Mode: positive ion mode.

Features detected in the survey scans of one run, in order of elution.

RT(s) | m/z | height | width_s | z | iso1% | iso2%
1017 | 645.481 | 5.8e1 | 5 | - | - | -
1017 | 412.392 | 5.2e1 | 6 | - | - | -
1017 | 418.330 | 4.6e1 | 3 | - | - | -
1017 | 432.353 | 3.9e1 | 6 | - | - | -
1017 | 624.630 | 1.4e2 | 13 | - | - | -
1017 | 621.593 | 1.4e2 | 4 | - | - | -
1017 | 674.634 | 1.4e2 | 11 | - | - | -
1017 | 584.506 | 1.4e2 | 5 | - | - | -
1017 | 437.379 | 1.3e2 | 33 | - | - | -
1017 | 676.652 | 1.3e2 | 3 | - | - | -
1017 | 647.614 | 1.2e2 | 11 | - | - | -
1017 | 569.472 | 1.1e2 | 5 | - | - | -
1017 | 515.426 | 1.1e2 | 3 | - | - | -
1017 | 599.519 | 1.1e2 | 5 | - | - | -
1017 | 517.443 | 1.1e2 | 7 | - | - | -
1017 | 746.555 | 9.0e1 | 4 | - | - | -
1017 | 645.609 | 8.1e1 | 4 | - | - | -
1017 | 714.551 | 7.0e1 | 3 | - | - | -
1018 | 598.523 | 1.3e2 | 6 | - | - | -
1018 | 658.495 | 1.3e2 | 3 | - | - | -
1018 | 583.480 | 8.7e1 | 6 | - | - | -
1018 | 725.636 | 6.5e1 | 4 | - | - | -
1018 | 458.356 | 5.7e1 | 5 | - | - | -
1018 | 382.339 | 5.5e1 | 8 | - | - | -
1018 | 612.185 | 5.2e1 | 5 | - | - | -
1018 | 540.544 | 1.5e2 | 8 | - | - | -
1018 | 725.620 | 6.6e1 | 5 | - | - | -
1018 | 421.354 | 6.4e1 | 7 | - | - | -
1019 | 684.595 | 1.6e2 | 10 | - | - | -
1019 | 759.211 | 1.3e2 | 11 | - | - | -
1019 | 354.297 | 7.6e1 | 12 | - | - | -
1019 | 706.706 | 7.5e1 | 8 | - | - | -
1019 | 670.589 | 1.5e2 | 9 | - | - | -
1019 | 543.441 | 1.3e2 | 3 | - | - | -
1019 | 668.595 | 1.1e2 | 9 | - | - | -
1019 | 611.618 | 7.5e1 | 3 | - | - | -
1019 | 513.518 | 6.3e1 | 21 | - | - | -
1019 | 514.523 | 6.0e1 | 5 | - | - | -
1020 | 475.394 | 1.2e2 | 7 | - | - | -
1020 | 666.678 | 8.9e1 | 6 | - | - | -
1020 | 659.624 | 7.1e1 | 5 | - | - | -
1020 | 369.322 | 6.5e1 | 5 | - | - | -
1020 | 789.607 | 5.2e1 | 3 | - | - | -
1020 | 698.600 | 1.6e2 | 10 | - | - | -
1020 | 597.600 | 1.0e2 | 4 | - | - | -
1020 | 406.331 | 9.4e1 | 7 | - | - | -
1020 | 653.550 | 9.1e1 | 5 | - | - | -
1020 | 474.391 | 8.3e1 | 5 | - | - | -
1020 | 717.558 | 7.7e1 | 20 | 1 | 73 | -
1020 | 708.699 | 5.8e1 | 4 | - | - | -
1021 | 712.614 | 1.3e2 | 12 | - | - | -
1021 | 610.504 | 1.1e2 | 6 | - | - | -
1021 | 652.659 | 1.1e2 | 11 | - | - | -
1021 | 582.478 | 1.1e2 | 6 | - | - | -
1021 | 226.184 | 9.2e1 | 3 | - | - | -
1021 | 435.361 | 8.0e1 | 7 | - | - | -
1021 | 250.182 | 6.5e1 | 3 | - | - | -
1021 | 193.161 | 5.8e1 | 2 | - | - | -
1021 | 659.524 | 1.0e2 | 5 | - | - | -
1021 | 322.309 | 7.1e1 | 3 | - | - | -
1021 | 705.533 | 6.6e1 | 3 | - | - | -
1021 | 352.312 | 6.4e1 | 4 | - | - | -
1021 | 404.313 | 4.2e1 | 5 | - | - | -
1022 | 699.587 | 1.5e2 | 31 | - | - | -
1022 | 569.464 | 1.4e2 | 4 | - | - | -
1022 | 470.462 | 1.1e2 | 22 | - | - | -
1022 | 703.548 | 1.1e2 | 2 | - | - | -
1022 | 312.327 | 9.5e1 | 3 | - | - | -
1022 | 554.439 | 8.3e1 | 5 | - | - | -
1022 | 651.658 | 7.3e1 | 7 | - | - | -
1022 | 755.628 | 6.4e1 | 3 | - | - | -
1022 | 384.351 | 6.3e1 | 9 | - | - | -
1022 | 525.513 | 1.4e2 | 7 | - | - | -
1022 | 746.568 | 1.1e2 | 15 | 1 | 70 | -
1022 | 596.489 | 1.0e2 | 4 | - | - | -
1022 | 652.552 | 1.0e2 | 10 | - | - | -
1022 | 398.370 | 5.4e1 | 11 | - | - | -
1023 | 704.539 | 8.1e1 | 4 | - | - | -
1023 | 672.519 | 7.9e1 | 4 | - | - | -
1023 | 681.685 | 5.3e1 | 6 | - | - | -
1023 | 802.625 | 5.3e1 | 7 | - | - | -
1023 | 427.300 | 5.1e1 | 3 | - | - | -
1023 | 703.692 | 4.9e1 | 7 | - | - | -
1023 | 575.526 | 1.6e2 | 3 | - | - | -
1023 | 557.466 | 1.5e2 | 3 | - | - | -
1023 | 624.633 | 1.4e2 | 7 | 1 | 57 | -
1023 | 678.668 | 1.4e2 | 9 | - | - | -
1023 | 668.604 | 1.3e2 | 3 | - | - | -
1023 | 488.409 | 1.2e2 | 14 | - | - | -
1023 | 631.590 | 1.1e2 | 8 | - | - | -
1023 | 446.351 | 8.5e1 | 7 | - | - | -
1023 | 744.564 | 8.2e1 | 8 | - | - | -
1023 | 486.398 | 8.0e1 | 8 | - | - | -
1023 | 788.604 | 7.8e1 | 6 | - | - | -
1023 | 483.369 | 7.7e1 | 4 | - | - | -
1023 | 730.562 | 6.8e1 | 3 | - | - | -
1023 | 719.696 | 5.7e1 | 5 | - | - | -
1023 | 752.663 | 5.1e1 | 5 | - | - | -
1024 | 613.523 | 1.6e2 | 12 | - | - | -
1024 | 527.432 | 1.5e2 | 9 | - | - | -
1024 | 568.470 | 1.5e2 | 15 | - | - | -
1024 | 610.516 | 1.3e2 | 6 | - | - | -
1024 | 513.415 | 1.3e2 | 20 | - | - | -
1024 | 685.584 | 1.3e2 | 9 | - | - | -
1024 | 489.411 | 1.3e2 | 7 | - | - | -
1024 | 453.404 | 1.2e2 | 4 | - | - | -
1024 | 511.497 | 1.1e2 | 16 | - | - | -
1024 | 425.373 | 1.0e2 | 6 | - | - | -
1024 | 623.514 | 9.1e1 | 8 | - | - | -
1024 | 392.302 | 8.9e1 | 9 | - | - | -
1024 | 426.405 | 8.7e1 | 4 | - | - | -
1024 | 513.518 | 8.3e1 | 5 | - | - | -
1024 | 611.635 | 8.0e1 | 4 | - | - | -
1024 | 794.677 | 5.4e1 | 13 | - | - | -
1024 | 657.558 | 1.4e2 | 4 | - | - | -
1024 | 357.266 | 1.4e2 | 17 | - | - | -
1024 | 690.665 | 1.2e2 | 5 | - | - | -
1024 | 541.436 | 1.1e2 | 11 | - | - | -
1024 | 405.315 | 1.1e2 | 6 | - | - | -
1024 | 422.368 | 1.0e2 | 4 | - | - | -
1024 | 460.378 | 9.9e1 | 17 | - | - | -
1024 | 569.579 | 9.9e1 | 8 | - | - | -
1024 | 483.457 | 9.3e1 | 9 | - | - | -
1024 | 457.354 | 8.4e1 | 5 | - | - | -
1024 | 716.556 | 7.8e1 | 7 | - | - | -
1024 | 625.646 | 6.4e1 | 7 | - | - | -
1024 | 352.305 | 6.1e1 | 3 | - | - | -
1024 | 428.413 | 5.8e1 | 5 | - | - | -
1024 | 291.256 | 5.7e1 | 14 | - | - | -
1025 | 441.361 | 1.6e2 | 8 | - | - | -
1025 | 545.475 | 1.5e2 | 5 | - | - | -
1025 | 599.510 | 1.4e2 | 5 | - | - | -
1025 | 467.429 | 1.3e2 | 22 | - | - | -
1025 | 641.555 | 1.2e2 | 17 | - | - | -
1025 | 381.322 | 9.9e1 | 14 | - | - | -
1025 | 651.648 | 9.1e1 | 4 | - | - | -
1025 | 469.451 | 8.4e1 | 6 | - | - | -
1025 | 732.723 | 6.2e1 | 9 | - | - | -
1025 | 467.339 | 4.7e1 | 4 | - | - | -
1025 | 702.543 | 1.5e2 | 2 | - | - | -
1025 | 459.354 | 1.4e2 | 62 | - | - | -
1025 | 393.317 | 1.3e2 | 30 | - | - | -
1025 | 527.424 | 1.3e2 | 37 | - | - | -
1025 | 701.592 | 1.3e2 | 5 | - | - | -
1025 | 652.670 | 1.2e2 | 4 | 1 | 50 | -
1025 | 616.466 | 9.8e1 | 6 | - | - | -
1025 | 420.352 | 9.8e1 | 5 | - | - | -
1025 | 711.605 | 8.6e1 | 14 | - | - | -
1025 | 716.683 | 7.6e1 | 12 | - | - | -
1025 | 556.578 | 7.1e1 | 19 | - | - | -
1025 | 402.296 | 5.9e1 | 32 | - | - | -
1025 | 500.504 | 5.2e1 | 5 | - | - | -
1026 | 475.398 | 1.4e2 | 12 | - | - | -
1026 | 675.650 | 8.0e1 | 2 | - | - | -
1026 | 570.590 | 7.8e1 | 10 | - | - | -
1026 | 639.651 | 6.4e1 | 4 | - | - | -
1026 | 832.632 | 4.5e1 | 3 | - | - | -
1026 | 629.543 | 1.6e2 | 9 | - | - | -
1026 | 512.406 | 1.5e2 | 5 | - | - | -
1026 | 517.444 | 1.3e2 | 5 | - | - | -
1026 | 423.359 | 1.1e2 | 7 | - | - | -
1026 | 639.523 | 9.7e1 | 6 | - | - | -
1026 | 434.373 | 8.0e1 | 17 | - | - | -
1026 | 102.092 | 7.8e1 | 16 | - | - | -
1027 | 587.503 | 1.6e2 | 4 | - | - | -
1027 | 543.448 | 1.4e2 | 11 | - | - | -
1027 | 425.380 | 1.1e2 | 26 | - | - | -
1027 | 667.560 | 9.1e1 | 4 | - | - | -
1027 | 557.462 | 1.6e2 | 5 | - | - | -
1027 | 481.442 | 1.6e2 | 10 | - | - | -
1027 | 617.563 | 1.5e2 | 4 | - | - | -
1027 | 658.507 | 1.4e2 | 10 | - | - | -
1027 | 704.683 | 1.3e2 | 10 | - | - | -
1027 | 638.538 | 1.1e2 | 11 | - | - | -
1027 | 625.534 | 1.1e2 | 4 | - | - | -
1027 | 555.449 | 1.0e2 | 8 | - | - | -
1027 | 554.443 | 1.0e2 | 3 | - | - | -
1027 | 713.597 | 9.3e1 | 8 | - | - | -
1027 | 527.534 | 9.1e1 | 19 | - | - | -
1027 | 392.307 | 8.8e1 | 12 | - | - | -
1027 | 666.578 | 8.5e1 | 4 | - | - | -
1027 | 708.730 | 4.8e1 | 4 | - | - | -
1027 | 432.360 | 4.4e1 | 5 | - | - | -
1028 | 498.496 | 1.5e2 | 54 | - | - | -
1028 | 357.261 | 1.4e2 | 9 | - | - | -
1028 | 487.379 | 1.3e2 | 3 | - | - | -
1028 | 473.375 | 1.3e2 | 14 | - | - | -
1028 | 671.581 | 1.2e2 | 6 | - | - | -
1028 | 415.302 | 1.2e2 | 36 | - | - | -
1028 | 514.430 | 1.1e2 | 22 | - | - | -
1028 | 703.549 | 1.1e2 | 10 | - | - | -
1028 | 448.382 | 1.1e2 | 11 | - | - | -
1028 | 744.567 | 9.0e1 | 5 | - | - | -
1028 | 403.303 | 7.6e1 | 8 | - | - | -
1028 | 789.599 | 5.9e1 | 9 | - | - | -
1028 | 499.511 | 4.7e1 | 3 | - | - | -
1028 | 559.478 | 1.5e2 | 6 | - | - | -
1028 | 335.280 | 1.2e2 | 63 | - | - | -
1028 | 583.599 | 9.5e1 | 4 | - | - | -
1028 | 768.662 | 8.3e1 | 4 | - | - | -
